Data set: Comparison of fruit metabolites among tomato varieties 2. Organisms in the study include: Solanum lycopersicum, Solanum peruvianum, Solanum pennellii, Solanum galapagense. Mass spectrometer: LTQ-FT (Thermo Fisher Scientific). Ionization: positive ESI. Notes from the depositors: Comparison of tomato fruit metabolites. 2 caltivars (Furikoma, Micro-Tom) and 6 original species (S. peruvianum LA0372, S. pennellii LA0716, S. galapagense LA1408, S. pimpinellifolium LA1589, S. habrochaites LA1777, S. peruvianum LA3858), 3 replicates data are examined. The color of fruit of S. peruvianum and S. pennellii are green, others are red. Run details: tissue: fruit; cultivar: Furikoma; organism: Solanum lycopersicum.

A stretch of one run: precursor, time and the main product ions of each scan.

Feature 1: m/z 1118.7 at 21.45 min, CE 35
strong (>30%): 335.1 608.3 682.5 943.9 1064.7 1085.9
medium (5-30%): 873.6 875.5 1014.0 1029.2

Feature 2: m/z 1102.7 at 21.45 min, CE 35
strong (>30%): 665.2 666.3 1084.6
medium (5-30%): 485.3 486.3 504.2 607.4 608.4 647.3 648.3 892.4 893.2 989.2 1044.4

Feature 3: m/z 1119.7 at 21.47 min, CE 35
strong (>30%): 391.2 1069.4 1087.4 1101.7

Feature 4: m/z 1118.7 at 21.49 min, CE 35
strong (>30%): 520.1 621.6 986.8 1086.6
medium (5-30%): 666.6

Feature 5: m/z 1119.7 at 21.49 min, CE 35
strong (>30%): 772.0 901.5 938.8

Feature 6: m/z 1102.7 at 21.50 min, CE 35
strong (>30%): 665.2 666.3 1084.6
medium (5-30%): 339.1 485.3 486.3 608.4 647.3 648.2 892.3 893.2 1044.2 1044.8
weak (<5%): 607.4

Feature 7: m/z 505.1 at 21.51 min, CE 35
strong (>30%): 229.1 343.0 350.4 412.4 418.7 424.3 459.3 473.2 474.4 487.0 495.7
medium (5-30%): 295.2 399.1 414.9

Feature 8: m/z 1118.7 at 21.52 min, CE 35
strong (>30%): 605.3 839.1 840.2
medium (5-30%): 827.0 929.3

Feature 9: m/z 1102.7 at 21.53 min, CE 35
strong (>30%): 665.3 666.3 1084.5
medium (5-30%): 485.4 486.4 514.3 607.2 608.3 647.3 648.3 892.4 971.5 989.5 1044.4

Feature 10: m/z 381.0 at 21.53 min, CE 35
strong (>30%): 312.0 313.0

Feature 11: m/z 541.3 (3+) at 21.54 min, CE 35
strong (>30%): 736.5
medium (5-30%): 491.4 509.7 525.7
weak (<5%): 497.9

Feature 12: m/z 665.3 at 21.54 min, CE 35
strong (>30%): 464.2 621.2 647.2
medium (5-30%): 490.1 508.0 585.3 603.2 629.1
weak (<5%): 315.2 401.2

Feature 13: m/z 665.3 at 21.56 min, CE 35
strong (>30%): 464.2 621.3 647.2
medium (5-30%): 315.2 490.2 508.1 585.3 603.3 629.1
weak (<5%): 401.2 620.7

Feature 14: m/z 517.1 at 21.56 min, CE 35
strong (>30%): 499.1

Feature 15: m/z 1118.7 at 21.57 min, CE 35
strong (>30%): 804.0 892.2 920.9 987.6
medium (5-30%): 776.5

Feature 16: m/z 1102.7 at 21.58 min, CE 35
strong (>30%): 665.2 666.3 1084.4
medium (5-30%): 485.3 486.3 504.1 607.4 608.3 647.4 648.4 892.3 971.5 989.5 1044.5

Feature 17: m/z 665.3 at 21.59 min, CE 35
strong (>30%): 464.3 621.2 647.2
medium (5-30%): 490.2 508.0 585.2 603.2 629.3
weak (<5%): 315.2 401.3 561.2

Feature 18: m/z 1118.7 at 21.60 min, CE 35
strong (>30%): 603.1 723.4 762.5 872.6 1030.4

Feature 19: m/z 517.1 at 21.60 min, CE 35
strong (>30%): 499.2
medium (5-30%): 308.3
weak (<5%): 162.8

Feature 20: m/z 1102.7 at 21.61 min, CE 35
strong (>30%): 665.2 666.3 1044.4 1084.6
medium (5-30%): 339.0 485.4 486.2 504.3 607.3 608.2 647.4 648.3 892.3 971.6

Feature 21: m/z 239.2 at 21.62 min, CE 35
strong (>30%): 133.1 193.0 197.3 221.1 223.1
medium (5-30%): 89.2 143.0 167.9 195.4 199.0 204.0 217.0 222.1 229.8

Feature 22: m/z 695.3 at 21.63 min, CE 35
strong (>30%): 645.1 677.2
medium (5-30%): 520.1 627.2 663.2

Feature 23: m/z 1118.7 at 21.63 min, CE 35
strong (>30%): 500.5 953.9
medium (5-30%): 508.1 1027.6 1082.1

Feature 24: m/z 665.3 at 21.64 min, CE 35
strong (>30%): 464.2 621.1 647.2
medium (5-30%): 315.2 401.2 490.2 508.0 585.2 603.2 629.2

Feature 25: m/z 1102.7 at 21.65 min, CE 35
strong (>30%): 665.2 666.3 1044.5 1084.6
medium (5-30%): 339.2 485.4 486.3 608.4 647.4 648.2 892.5 893.5 971.5 989.6

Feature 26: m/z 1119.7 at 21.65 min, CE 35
strong (>30%): 1043.3

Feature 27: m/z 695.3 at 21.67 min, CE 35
strong (>30%): 645.3 677.2
medium (5-30%): 520.2 538.2 627.2 663.2
weak (<5%): 505.9 609.1

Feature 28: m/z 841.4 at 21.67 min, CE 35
strong (>30%): 647.2 679.1
medium (5-30%): 464.2 522.1 629.1 773.1 809.2
weak (<5%): 490.1 684.2

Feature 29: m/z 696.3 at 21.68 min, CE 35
strong (>30%): 678.1
medium (5-30%): 521.2 628.3 646.1 664.3
weak (<5%): 463.2 538.7 660.3

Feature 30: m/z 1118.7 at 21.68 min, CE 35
strong (>30%): 501.4 838.6 956.6

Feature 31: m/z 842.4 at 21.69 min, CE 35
strong (>30%): 648.2 680.3 810.3
medium (5-30%): 464.2 491.2 522.4 523.3 644.2 647.2 679.3 792.3
weak (<5%): 509.1 630.2 774.1

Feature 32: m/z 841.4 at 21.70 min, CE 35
strong (>30%): 647.3 679.2
medium (5-30%): 464.2 490.2 522.2 773.3 809.2
weak (<5%): 629.2 643.1

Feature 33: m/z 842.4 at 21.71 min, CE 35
strong (>30%): 648.3 680.2 810.4
medium (5-30%): 465.3 491.2 522.3 523.2 630.2 647.4 679.2 774.1 792.2
weak (<5%): 644.2

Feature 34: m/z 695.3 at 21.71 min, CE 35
strong (>30%): 645.2 677.2
medium (5-30%): 519.9 597.6 659.2 663.3
weak (<5%): 538.1

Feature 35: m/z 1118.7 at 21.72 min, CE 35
strong (>30%): 423.3 962.2 1042.3 1100.5
medium (5-30%): 372.3

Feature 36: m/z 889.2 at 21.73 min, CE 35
strong (>30%): 303.1 449.1 465.1 743.2
medium (5-30%): 261.3 345.0 507.3 581.0 611.3 652.9 724.9 727.1 760.5 768.8

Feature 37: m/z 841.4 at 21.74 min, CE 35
strong (>30%): 647.2 679.3
medium (5-30%): 522.1 643.1 773.2 809.2
weak (<5%): 464.2 629.2 652.3 791.3

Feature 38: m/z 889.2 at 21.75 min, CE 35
strong (>30%): 303.2 742.9
medium (5-30%): 275.2 364.7 425.0 449.2 465.2 473.2 513.0 557.0 581.0 635.3 725.3 727.2

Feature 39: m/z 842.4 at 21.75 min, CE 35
strong (>30%): 648.2 679.4 680.2 810.2
medium (5-30%): 465.3 490.1 522.4 523.3 630.3 647.3 653.1 696.1 774.2 792.2

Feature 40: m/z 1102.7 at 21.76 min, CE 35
strong (>30%): 665.3 666.3 1084.5
medium (5-30%): 485.3 486.2 607.3 608.3 647.3 648.3 892.5 893.5 971.5 1044.4
weak (<5%): 746.5

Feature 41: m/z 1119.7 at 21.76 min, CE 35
strong (>30%): 605.0 927.3 1083.4 1087.4
medium (5-30%): 770.9

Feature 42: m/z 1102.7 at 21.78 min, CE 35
strong (>30%): 665.2 666.3
medium (5-30%): 339.2 485.3 486.4 607.4 608.3 647.2 648.2 892.2 971.3 1044.5 1084.5
weak (<5%): 989.5

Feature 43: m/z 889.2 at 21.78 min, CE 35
strong (>30%): 303.1 465.2 507.4 720.4 742.9 752.0 791.6
medium (5-30%): 261.1 393.1 408.1 425.1 491.2 726.2 785.1

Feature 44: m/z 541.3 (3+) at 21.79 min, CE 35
strong (>30%): 736.5
medium (5-30%): 491.4 509.7 525.6
weak (<5%): 497.9

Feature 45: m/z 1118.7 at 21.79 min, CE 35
strong (>30%): 793.6 939.7 1100.8

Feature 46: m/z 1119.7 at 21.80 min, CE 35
strong (>30%): 956.9 1012.2
medium (5-30%): 1066.9 1087.2

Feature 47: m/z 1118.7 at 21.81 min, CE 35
strong (>30%): 956.3 957.7 1101.0
medium (5-30%): 359.2 1007.1

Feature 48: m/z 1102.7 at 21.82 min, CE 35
strong (>30%): 665.3 666.4 1084.6
medium (5-30%): 339.2 485.3 486.4 607.4 608.4 647.4 648.4 892.4 971.5 1044.5
weak (<5%): 893.3

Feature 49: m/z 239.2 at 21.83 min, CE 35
strong (>30%): 133.1 193.2 197.3 203.2 211.2 221.1
medium (5-30%): 143.2 151.3 169.2 177.0 183.2 210.5 212.2 228.5

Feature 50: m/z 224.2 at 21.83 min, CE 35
strong (>30%): 182.9 207.2
medium (5-30%): 164.1 178.2 197.0 206.2 208.1

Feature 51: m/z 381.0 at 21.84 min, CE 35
strong (>30%): 312.9
medium (5-30%): 312.0

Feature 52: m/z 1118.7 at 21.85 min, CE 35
strong (>30%): 664.9 901.1 1100.9
medium (5-30%): 664.2 956.3

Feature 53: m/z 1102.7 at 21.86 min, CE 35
strong (>30%): 665.3 666.3 1084.5
medium (5-30%): 485.2 486.3 607.2 633.3 647.2 648.3 892.4 893.4 971.0 971.7 1044.4

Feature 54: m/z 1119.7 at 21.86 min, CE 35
strong (>30%): 336.2 639.2 842.2

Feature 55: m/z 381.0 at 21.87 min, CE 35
strong (>30%): 312.0 313.0

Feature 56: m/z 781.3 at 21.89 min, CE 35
strong (>30%): 315.2 479.1 523.3 619.3 632.2 658.2
medium (5-30%): 317.3 468.2 470.1 494.1 496.3 616.2 628.2 763.3

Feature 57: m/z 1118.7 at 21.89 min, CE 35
strong (>30%): 740.5 987.2 1100.7
medium (5-30%): 817.4

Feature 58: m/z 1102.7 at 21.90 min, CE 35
strong (>30%): 665.3 666.4 1044.4 1084.4
medium (5-30%): 339.2 485.3 486.5 607.4 608.4 647.4 648.3 892.4 971.6 989.5

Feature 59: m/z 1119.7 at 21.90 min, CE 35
strong (>30%): 794.2 795.3 957.2 1101.7
medium (5-30%): 1069.4

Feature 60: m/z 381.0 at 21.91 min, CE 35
strong (>30%): 312.0 313.0

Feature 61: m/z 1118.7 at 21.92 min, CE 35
strong (>30%): 392.2 834.6 942.3
medium (5-30%): 668.2 682.3 1029.6

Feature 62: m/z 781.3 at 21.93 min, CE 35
strong (>30%): 315.2 479.2 619.2 632.2 658.2
medium (5-30%): 317.2 468.1 470.2 494.0 496.2 523.3 616.2 628.1 763.2

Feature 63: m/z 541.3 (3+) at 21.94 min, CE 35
strong (>30%): 736.5
medium (5-30%): 491.3 509.7 525.6
weak (<5%): 680.1

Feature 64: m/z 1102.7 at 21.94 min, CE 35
strong (>30%): 665.3 666.2 1084.6
medium (5-30%): 485.2 486.3 504.4 607.3 647.3 648.3 834.8 892.5 971.3 989.4 1044.5

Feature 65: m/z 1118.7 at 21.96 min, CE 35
strong (>30%): 665.6 891.5 1074.1
medium (5-30%): 355.0 1029.5 1034.3

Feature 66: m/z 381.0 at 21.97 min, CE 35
strong (>30%): 311.9 313.0

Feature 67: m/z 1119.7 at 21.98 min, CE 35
strong (>30%): 611.6

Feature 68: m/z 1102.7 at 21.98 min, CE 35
strong (>30%): 665.2 666.3 1084.5
medium (5-30%): 485.2 486.3 607.2 608.3 647.3 648.3 892.4 893.4 971.4 989.5 1044.4

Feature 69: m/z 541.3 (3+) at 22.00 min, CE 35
strong (>30%): 736.6
medium (5-30%): 491.4 509.6
weak (<5%): 680.0

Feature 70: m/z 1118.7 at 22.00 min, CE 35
strong (>30%): 802.2 956.7

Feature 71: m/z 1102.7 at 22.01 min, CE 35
strong (>30%): 665.3 666.2 1084.6
medium (5-30%): 485.3 486.4 608.4 633.3 647.4 648.3 746.4 892.3 893.2 971.5 1044.5

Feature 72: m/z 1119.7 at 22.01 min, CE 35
strong (>30%): 921.4 1082.7 1083.6 1088.5

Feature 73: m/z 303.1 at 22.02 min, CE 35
strong (>30%): 149.1 285.0
medium (5-30%): 107.1 131.1 147.1 148.2 151.2 165.1
weak (<5%): 119.1 121.2 213.1

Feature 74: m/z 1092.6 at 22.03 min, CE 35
strong (>30%): 1032.4
medium (5-30%): 1074.5

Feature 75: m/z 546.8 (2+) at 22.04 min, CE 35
strong (>30%): 472.3 497.9 524.9 533.5 534.6 642.3 736.6 808.3
medium (5-30%): 404.8 483.9 571.2 582.7 583.4 744.7

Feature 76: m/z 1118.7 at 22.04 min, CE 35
strong (>30%): 596.5
medium (5-30%): 681.2 1086.4

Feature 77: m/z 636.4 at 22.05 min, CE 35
strong (>30%): 576.4
medium (5-30%): 547.3
weak (<5%): 618.4

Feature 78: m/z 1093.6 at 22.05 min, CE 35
strong (>30%): 1033.4
medium (5-30%): 1075.4

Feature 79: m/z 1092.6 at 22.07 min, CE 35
strong (>30%): 1032.4
medium (5-30%): 1074.6

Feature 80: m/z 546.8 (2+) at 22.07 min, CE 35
strong (>30%): 404.9 498.0 533.3 642.3 736.7
medium (5-30%): 472.2 524.9 534.4 535.2 571.4 582.6 583.3 744.6 808.4

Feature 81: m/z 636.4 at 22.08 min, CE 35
strong (>30%): 576.4
medium (5-30%): 547.3
weak (<5%): 618.4

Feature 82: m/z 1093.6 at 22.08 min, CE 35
strong (>30%): 1033.5
medium (5-30%): 1032.9 1075.4

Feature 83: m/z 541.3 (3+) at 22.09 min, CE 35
strong (>30%): 736.5
medium (5-30%): 491.3 509.7 525.7

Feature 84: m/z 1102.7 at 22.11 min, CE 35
strong (>30%): 486.3 647.4 648.2 665.2 666.3 1044.3 1084.5
medium (5-30%): 485.3 487.3 607.3 608.2 892.4 971.5 989.3

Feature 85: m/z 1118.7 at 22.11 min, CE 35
strong (>30%): 578.9 936.5 956.6 1100.5
medium (5-30%): 614.5

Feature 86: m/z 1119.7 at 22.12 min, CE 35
strong (>30%): 727.4 796.0 953.1 963.4 1087.4

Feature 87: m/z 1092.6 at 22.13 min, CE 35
strong (>30%): 1032.4
weak (<5%): 1074.3

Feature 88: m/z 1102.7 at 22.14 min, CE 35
strong (>30%): 648.2 665.3 666.3 1084.6
medium (5-30%): 339.1 485.2 486.2 487.3 607.5 647.4 893.4 971.4 1044.4 1074.5

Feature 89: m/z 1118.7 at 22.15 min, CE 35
strong (>30%): 548.2 807.1 1072.6

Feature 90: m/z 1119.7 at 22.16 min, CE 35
strong (>30%): 784.4 986.2 1075.8 1087.5
medium (5-30%): 1060.9 1065.6 1101.1

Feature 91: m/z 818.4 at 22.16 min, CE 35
strong (>30%): 679.8 736.5 778.0 786.6
medium (5-30%): 472.2 571.4 666.1 680.4 688.0 722.4 744.6 800.8 801.6
weak (<5%): 723.0
